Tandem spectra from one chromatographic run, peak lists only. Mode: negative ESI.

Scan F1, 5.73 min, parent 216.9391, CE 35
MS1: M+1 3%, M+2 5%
m/z | rel. int.
89.0803 | 0.49
126.9241 | 0.73
143.6144 | 0.05
144.7918 | 1.00
188.8311 | 0.43

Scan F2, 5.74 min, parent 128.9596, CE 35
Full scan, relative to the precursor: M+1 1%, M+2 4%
m/z | rel. int.
56.9804 | 1.00
73.0515 | 0.07
83.0093 | 0.05
85.0826 | 0.81

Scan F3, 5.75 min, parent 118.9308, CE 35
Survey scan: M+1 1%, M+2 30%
m/z | rel. int.
75.0399 | 1.00

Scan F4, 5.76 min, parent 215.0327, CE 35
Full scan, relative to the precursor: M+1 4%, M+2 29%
m/z | rel. int.
78.9675 | 0.10
89.3210 | 0.12
179.0772 | 1.00

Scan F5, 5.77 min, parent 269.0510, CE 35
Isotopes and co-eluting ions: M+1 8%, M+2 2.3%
m/z | rel. int.
89.0513 | 1.00

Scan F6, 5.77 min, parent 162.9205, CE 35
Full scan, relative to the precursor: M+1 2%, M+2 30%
m/z | rel. int.
89.0117 | 1.00
91.0055 | 0.58
134.9270 | 0.85

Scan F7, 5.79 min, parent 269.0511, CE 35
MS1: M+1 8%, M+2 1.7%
m/z | rel. int.
89.0535 | 1.00

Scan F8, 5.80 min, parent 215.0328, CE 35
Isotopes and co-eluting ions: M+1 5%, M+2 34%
m/z | rel. int.
139.6758 | 0.56
154.1353 | 1.00
170.8705 | 0.43
179.1255 | 0.30

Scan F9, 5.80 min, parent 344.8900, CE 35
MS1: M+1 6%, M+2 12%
m/z | rel. int.
216.8426 | 1.00

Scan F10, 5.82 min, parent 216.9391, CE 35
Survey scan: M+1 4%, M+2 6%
m/z | rel. int.
89.0103 | 0.53
126.9301 | 0.73
143.4947 | 0.05
144.7082 | 1.00
188.8493 | 0.43

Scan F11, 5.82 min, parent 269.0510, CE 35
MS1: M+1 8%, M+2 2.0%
m/z | rel. int.
88.9799 | 1.00

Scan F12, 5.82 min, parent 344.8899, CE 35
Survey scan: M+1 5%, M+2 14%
m/z | rel. int.
216.8899 | 1.00

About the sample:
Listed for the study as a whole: Jatropha curcas, blank sample
Mass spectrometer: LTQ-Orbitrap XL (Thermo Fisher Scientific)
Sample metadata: isolate: KDRI2022_SE15_JC0004; organism: Jatropha curcas; tissue: fruit; dev stage: stage 4
Dataset: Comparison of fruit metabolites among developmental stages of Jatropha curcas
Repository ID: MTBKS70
